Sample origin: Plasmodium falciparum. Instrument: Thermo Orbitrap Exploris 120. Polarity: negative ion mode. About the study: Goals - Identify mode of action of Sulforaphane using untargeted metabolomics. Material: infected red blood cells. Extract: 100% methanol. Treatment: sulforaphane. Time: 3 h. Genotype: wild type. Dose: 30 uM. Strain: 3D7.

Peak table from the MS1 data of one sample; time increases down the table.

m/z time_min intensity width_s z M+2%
860.727 12.19 1.1e5 9 - -
467.035 12.19 9.5e4 18 - -
984.728 12.19 9.1e4 7 - -
1044.708 12.19 8.6e4 6 - -
1018.683 12.19 8.4e4 5 - -
864.770 12.19 7.6e4 7 - -
316.910 12.19 7.5e4 11 - -
446.011 12.19 7.2e4 7 - -
690.798 12.21 5.1e5 9 1 -
739.786 12.21 4.2e5 9 - -
788.775 12.21 3.6e5 7 - -
366.045 12.21 3.5e5 14 - -
80.965 12.21 3.5e5 5 - -
946.731 12.21 2.9e5 9 - -
897.743 12.21 2.0e5 8 - -
957.722 12.21 1.7e5 6 - -
194.941 12.21 1.4e5 10 - -
775.474 12.21 1.3e5 15 - -
958.702 12.21 1.1e5 5 - -
713.761 12.21 9.5e4 8 - -
872.699 12.21 8.5e4 9 - -
750.777 12.22 7.9e5 10 - -
848.754 12.22 4.6e5 10 - -
701.789 12.22 4.2e5 7 1 -
592.821 12.22 4.0e5 8 - -
799.766 12.22 3.2e5 5 - -
761.768 12.22 3.1e5 5 - -
387.010 12.22 2.2e5 9 - -
908.734 12.22 2.2e5 6 - -
979.705 12.22 1.5e5 5 - -
1017.701 12.22 1.3e5 5 - -
969.694 12.22 1.3e5 8 - -
702.770 12.22 1.3e5 8 - -
318.877 12.22 1.3e5 16 - -
96.974 12.22 1.2e5 6 - -
260.125 12.22 1.1e5 14 - -
1028.691 12.22 9.8e4 8 - -
871.717 12.22 9.4e4 9 - -
882.708 12.22 7.7e4 6 - -
762.750 12.22 7.7e4 11 - -
565.012 12.22 7.6e4 13 - -
289.033 12.24 6.1e5 12 1 -
641.809 12.24 4.6e5 10 1 -
870.736 12.24 4.1e5 7 - -
581.830 12.24 4.0e5 10 - -
968.713 12.24 3.3e5 6 - -
859.745 12.24 2.9e5 5 - -
821.748 12.24 2.5e5 5 - -
810.756 12.24 2.4e5 6 - -
543.832 12.24 2.4e5 6 - -
919.724 12.24 2.1e5 7 - -
168.991 12.24 1.9e5 6 - -
930.716 12.24 1.7e5 5 - -
1039.683 12.24 1.1e5 4 - -
822.729 12.24 1.1e5 11 - -
920.706 12.24 8.7e4 9 - -
527.958 12.24 8.2e4 20 - -
653.782 12.24 8.1e4 11 - -
724.752 12.24 7.0e4 5 - -
136.962 12.25 8.1e5 16 - -
674.782 12.25 7.6e5 6 - -
772.759 12.25 6.0e5 6 - -
178.884 12.25 4.6e5 5 - -
603.812 12.25 3.8e5 6 - -
194.900 12.25 3.7e5 5 - -
565.814 12.25 3.4e5 5 - -
712.780 12.25 3.3e5 5 - -
614.803 12.25 3.1e5 6 - -
723.771 12.25 2.8e5 5 - -
663.791 12.25 2.8e5 6 - -
783.750 12.25 2.5e5 5 - -
198.893 12.25 2.4e5 5 - -
892.718 12.25 2.3e5 6 - -
990.695 12.25 2.3e5 5 - -
832.739 12.25 1.9e5 5 - -
881.727 12.25 1.6e5 5 - -
505.835 12.25 1.6e5 5 - -
941.706 12.25 1.4e5 4 - -
1001.686 12.25 1.0e5 5 - -
784.733 12.25 9.9e4 6 - -
773.741 12.25 9.2e4 6 - -
696.764 12.27 5.7e5 5 - -
794.741 12.27 4.0e5 5 - -
625.794 12.27 3.3e5 5 - -
516.825 12.27 3.2e5 5 - -
816.723 12.27 3.1e5 5 - -
685.773 12.27 2.5e5 5 - -
914.700 12.27 2.4e5 4 - -
745.753 12.27 2.0e5 5 - -
467.837 12.27 1.8e5 5 - -
180.952 12.27 1.8e5 16 - -
734.762 12.27 1.8e5 5 - -
242.991 12.27 1.8e5 5 - -
854.721 12.27 1.8e5 4 - -
952.698 12.27 1.7e5 5 - -
843.729 12.27 1.7e5 5 - -
1012.676 12.27 1.7e5 4 - -
963.688 12.27 1.5e5 4 - -
805.732 12.27 1.2e5 4 - -
903.709 12.27 1.2e5 4 - -
346.125 12.27 9.5e4 14 - -
340.859 12.27 8.6e4 10 - -
974.679 12.27 6.5e4 5 - -
478.828 12.28 7.3e5 6 - -
598.787 12.28 6.5e5 5 - -
718.746 12.28 4.2e5 5 - -
527.817 12.28 2.8e5 5 - -
538.808 12.28 2.7e5 5 - -
587.796 12.28 2.3e5 5 - -
636.785 12.28 2.0e5 5 - -
220.900 12.28 1.9e5 9 - -
647.776 12.28 1.8e5 5 - -
658.767 12.28 1.7e5 5 - -
707.755 12.28 1.5e5 5 - -
838.705 12.28 1.5e5 5 - -
958.663 12.28 1.4e5 4 - -
756.744 12.28 1.2e5 5 - -
936.682 12.28 1.2e5 4 - -
876.704 12.28 1.2e5 4 - -
767.734 12.28 1.1e5 4 - -
827.714 12.28 1.0e5 4 - -
500.810 12.30 7.0e5 5 - -
620.769 12.30 5.3e5 5 - -
380.851 12.30 5.2e5 6 - -
358.869 12.30 5.0e5 9 - -
740.728 12.30 2.3e5 5 - -
489.819 12.30 2.3e5 5 - -
549.799 12.30 2.0e5 4 - -
669.758 12.30 1.7e5 4 - -
680.749 12.30 1.6e5 4 - -
609.778 12.30 1.4e5 5 - -
239.017 12.30 1.1e5 9 - -
751.719 12.30 1.1e5 5 - -
527.971 12.30 1.0e5 17 - -
898.684 12.30 9.6e4 5 - -
418.849 12.30 8.5e4 4 - -
227.937 12.30 8.0e4 5 - -
189.040 12.30 7.5e4 8 - -
800.708 12.30 7.4e4 5 - -
402.833 12.31 6.8e5 6 - -
522.792 12.31 6.2e5 5 - -
544.774 12.31 6.0e5 5 - -
642.751 12.31 3.5e5 5 - -
664.733 12.31 2.8e5 5 - -
451.822 12.31 2.5e5 5 - -
571.781 12.31 2.4e5 4 - -
686.715 12.31 2.3e5 5 - -
762.710 12.31 2.3e5 5 - -
473.804 12.31 2.3e5 5 - -
560.790 12.31 2.2e5 5 - -
511.801 12.31 2.2e5 5 - -
462.813 12.31 2.1e5 5 - -
784.692 12.31 2.0e5 4 - -
631.760 12.31 1.7e5 5 - -
533.783 12.31 1.7e5 5 - -
309.506 12.31 1.7e5 11 - -
582.772 12.31 1.6e5 4 - -
331.863 12.31 1.6e5 5 - -
593.763 12.31 1.6e5 4 - -
440.831 12.31 1.4e5 5 - -
653.742 12.31 1.2e5 4 - -
391.842 12.31 1.1e5 5 - -
806.675 12.31 1.1e5 6 - -
604.754 12.31 1.1e5 5 - -
702.732 12.31 1.0e5 6 - -
724.718 12.31 9.8e4 8 - -
697.706 12.31 8.3e4 4 - -
811.699 12.31 7.9e4 4 - -
195.051 12.31 7.7e4 11 - -
746.696 12.31 7.3e4 5 - -
795.685 12.31 7.0e4 5 - -
300.885 12.33 5.9e5 7 - -
424.815 12.33 5.2e5 5 - -
531.255 12.33 3.0e5 5 1 89
342.853 12.33 2.8e5 5 - -
742.069 12.33 2.7e5 14 1 -
413.824 12.33 2.4e5 5 - -
484.795 12.33 2.1e5 5 - -
566.756 12.33 2.1e5 5 - -
366.856 12.33 1.9e5 7 - -
362.850 12.33 1.7e5 5 - -
495.786 12.33 1.4e5 5 - -
615.745 12.33 1.4e5 4 - -
708.697 12.33 1.4e5 4 - -
555.765 12.33 1.2e5 5 - -
477.797 12.33 1.2e5 5 - -
373.841 12.33 1.1e5 5 - -
626.735 12.33 1.1e5 4 - -
548.768 12.33 1.0e5 5 - -
828.657 12.33 1.0e5 5 - -
606.749 12.33 9.7e4 5 - -
839.648 12.33 7.7e4 5 - -
537.777 12.33 6.6e4 5 - -
158.944 12.34 7.5e5 17 - -
406.849 12.34 4.9e5 7 - -
388.839 12.34 3.3e5 6 - -
508.797 12.34 3.2e5 7 - -
340.877 12.34 2.8e5 8 - -
355.853 12.34 2.6e5 5 - -
406.827 12.34 2.0e5 5 - -
530.779 12.34 1.9e5 6 - -
198.936 12.34 1.8e5 18 - -
344.862 12.34 1.8e5 5 - -
417.818 12.34 1.7e5 6 - -
435.806 12.34 1.7e5 5 - -
395.836 12.34 1.7e5 5 - -
459.809 12.34 1.3e5 6 - -
488.788 12.34 1.3e5 5 - -
512.792 12.34 1.1e5 5 - -
672.720 12.34 1.1e5 5 - -
572.770 12.34 1.1e5 5 - -
324.865 12.34 1.0e5 5 - -
570.773 12.34 1.0e5 7 - -
519.788 12.34 9.7e4 5 - -
594.753 12.34 8.5e4 4 - -
506.777 12.34 8.3e4 4 - -
583.762 12.34 7.8e4 5 - -
749.706 12.34 7.6e4 4 - -
264.908 12.36 6.7e5 19 - -
740.494 12.36 4.2e5 9 1 -
337.864 12.36 2.9e5 7 - -
452.812 12.36 2.1e5 5 - -
399.829 12.36 2.0e5 5 - -
636.744 12.36 1.6e5 5 - -
554.782 12.36 1.4e5 5 - -
441.821 12.36 1.4e5 6 1 -
470.800 12.36 1.3e5 5 - -
463.803 12.36 1.3e5 6 - -
419.826 12.36 1.2e5 5 - -
326.873 12.36 1.2e5 5 - -
319.044 12.36 1.0e5 18 - -
481.791 12.36 9.0e4 4 - -
565.773 12.36 8.9e4 4 - -
764.051 12.36 8.7e4 10 - -
587.756 12.36 7.6e4 5 - -
166.996 12.36 7.3e4 11 - -
760.696 12.36 7.1e4 5 - -
605.744 12.36 7.0e4 5 - -
472.821 12.37 4.3e5 7 - -
330.880 12.37 3.1e5 16 - -
370.850 12.37 3.0e5 6 - -
381.841 12.37 2.6e5 7 - -
494.803 12.37 2.4e5 7 - -
536.794 12.37 2.3e5 5 - -
713.474 12.37 2.3e5 9 1 33
423.833 12.37 1.6e5 5 - -
401.837 12.37 1.3e5 7 - -
154.062 12.37 1.2e5 9 - -
578.785 12.37 1.1e5 6 - -
713.727 12.37 1.1e5 9 - -
742.709 12.37 1.1e5 5 - -
381.863 12.37 9.1e4 8 - -
799.685 12.37 8.8e4 4 - -
717.723 12.37 8.6e4 6 - -
731.717 12.37 7.8e4 4 - -
512.813 12.37 7.6e4 10 - -
764.690 12.37 7.5e4 5 - -
465.824 12.37 7.3e4 5 - -
547.785 12.37 7.2e4 6 - -
454.820 12.37 7.1e4 5 - -
352.862 12.39 3.8e5 8 - -
319.876 12.39 3.6e5 7 - -
518.806 12.39 2.8e5 6 - -
600.768 12.39 2.4e5 8 - -
706.732 12.39 2.4e5 6 - -
434.823 12.39 2.3e5 7 - -
695.741 12.39 1.6e5 6 - -
728.714 12.39 1.4e5 6 - -
611.758 12.39 1.2e5 5 - -
308.885 12.39 1.1e5 5 - -
624.770 12.39 7.3e4 6 - -
735.709 12.39 6.8e4 7 - -
487.805 12.39 6.7e4 4 - -
436.844 12.41 7.5e5 16 - -
370.873 12.41 7.1e5 15 - -
304.901 12.41 4.3e5 18 - -
405.844 12.41 4.0e5 8 - -
500.818 12.41 2.7e5 8 - -
677.752 12.41 1.9e5 6 - -
688.743 12.41 1.6e5 8 - -
238.929 12.41 1.5e5 18 - -
699.734 12.41 1.3e5 7 - -
684.750 12.41 1.0e5 6 - -
531.805 12.41 9.7e4 9 - -
781.696 12.41 8.1e4 5 - -
666.761 12.41 7.9e4 7 - -
447.835 12.42 1.6e5 7 - -
593.770 12.42 1.5e5 6 - -
834.678 12.42 1.4e5 8 - -
752.716 12.42 1.3e5 8 - -
125.899 12.42 9.5e4 24 - -
730.734 12.42 6.9e4 4 - -
489.827 12.42 6.5e4 6 - -
458.826 12.44 5.3e5 8 - -
123.902 12.44 3.6e5 42 - -
323.883 12.44 3.5e5 15 - -
476.837 12.44 2.3e5 17 - -
372.858 12.44 2.0e5 9 - -
648.774 12.44 2.0e5 10 - -
584.787 12.44 1.9e5 9 - -
617.773 12.44 1.8e5 9 - -
606.782 12.44 1.5e5 9 - -
635.761 12.44 1.3e5 6 - -
1024.624 12.44 1.3e5 8 - -
241.012 12.44 1.0e5 12 - -
282.020 12.44 8.9e4 12 - -
825.371 12.44 7.3e4 7 - -
132.868 12.44 6.7e4 21 - -
376.865 12.45 6.5e5 13 - -
670.755 12.45 6.4e5 11 - -
564.791 12.45 6.4e5 12 - -
194.906 12.45 5.1e5 10 - -
542.809 12.45 2.5e5 14 - -
882.684 12.45 1.8e5 8 - -
743.732 12.45 1.8e5 9 - -
690.751 12.45 1.7e5 9 - -
604.783 12.45 1.3e5 15 - -
308.061 12.45 1.3e5 31 - -
818.711 12.45 1.1e5 10 - -
569.265 12.45 9.5e4 9 - -
902.679 12.45 8.8e4 8 - -
754.735 12.45 8.8e4 9 - -
712.746 12.45 7.4e4 8 - -
710.747 12.45 7.2e4 12 - -
812.040 12.45 7.1e4 7 - -
911.663 12.45 6.6e4 5 - -
672.776 12.45 6.6e4 13 - -
396.861 12.47 6.4e5 14 - -
449.843 12.47 5.8e5 12 - -
555.808 12.47 4.6e5 16 - -
776.720 12.47 3.8e5 8 - -
659.764 12.47 3.1e5 9 - -
609.012 12.47 1.6e5 13 - -
829.702 12.47 1.2e5 10 - -
686.757 12.47 1.1e5 7 - -
664.766 12.47 1.1e5 9 - -
741.726 12.47 8.7e4 8 - -
343.879 12.47 7.9e4 15 - -
1008.643 12.47 6.5e4 6 - -
587.030 12.48 4.1e5 12 1 -
988.648 12.48 3.4e5 12 - -
482.829 12.48 3.0e5 11 - -
630.785 12.48 2.8e5 14 - -
429.847 12.48 2.6e5 16 - -
723.738 12.48 2.6e5 8 - -
860.701 12.48 2.0e5 14 - -
966.666 12.48 1.4e5 14 - -
806.052 12.48 1.0e5 13 - -
863.364 12.48 1.0e5 9 - -
195.906 12.48 7.8e4 7 - -
641.776 12.50 5.1e5 16 - -
588.794 12.50 4.0e5 14 - -
800.722 12.50 3.1e5 15 1 -
115.003 12.50 2.3e5 7 - -
577.803 12.50 1.3e5 16 - -
722.079 12.50 1.3e5 8 - -
792.721 12.50 1.2e5 10 - -
630.994 12.50 1.1e5 14 - -
849.699 12.50 8.7e4 9 - -
876.695 12.50 8.4e4 11 - -
662.274 12.50 8.2e4 9 - -
947.339 12.50 7.5e4 11 - -
735.410 12.50 7.3e4 12 - -
1004.649 12.50 7.2e4 5 - -
450.345 12.50 6.5e4 10 - -
714.754 12.51 3.3e5 18 - -
853.704 12.51 2.3e5 17 - -
716.089 12.51 1.5e5 7 - -
828.043 12.51 9.6e4 11 - -
725.758 12.51 9.6e4 13 - -
748.242 12.51 9.1e4 19 - -
842.713 12.51 7.7e4 10 - -
982.659 12.51 7.4e4 7 - -
575.804 12.51 7.3e4 15 - -
969.328 12.51 7.3e4 8 - -
116.928 12.53 4.4e5 7 - -
694.758 12.53 4.4e5 20 1 -
661.772 12.53 3.9e5 16 - -
747.740 12.53 3.4e5 16 - -
767.735 12.53 2.5e5 12 1 -
773.402 12.53 2.3e5 14 - -
906.687 12.53 2.2e5 16 - -
738.080 12.53 1.8e5 16 - -
873.702 12.53 1.8e5 11 - -
667.438 12.53 1.4e5 10 - -
700.087 12.53 1.3e5 10 - -
935.665 12.53 1.1e5 10 - -
217.119 12.53 8.9e4 13 - -
642.278 12.53 8.6e4 22 - -
934.007 12.53 8.6e4 7 - -
898.685 12.53 8.5e4 7 - -
703.094 12.53 8.4e4 14 3 -
1032.648 12.53 7.5e4 12 - -
556.310 12.53 6.9e4 16 2 -
608.790 12.54 2.8e5 17 - -
844.045 12.54 1.7e5 19 - -
757.400 12.54 1.4e5 10 - -
822.054 12.54 1.4e5 18 - -
1012.652 12.54 1.0e5 20 - -
912.017 12.54 9.3e4 10 - -
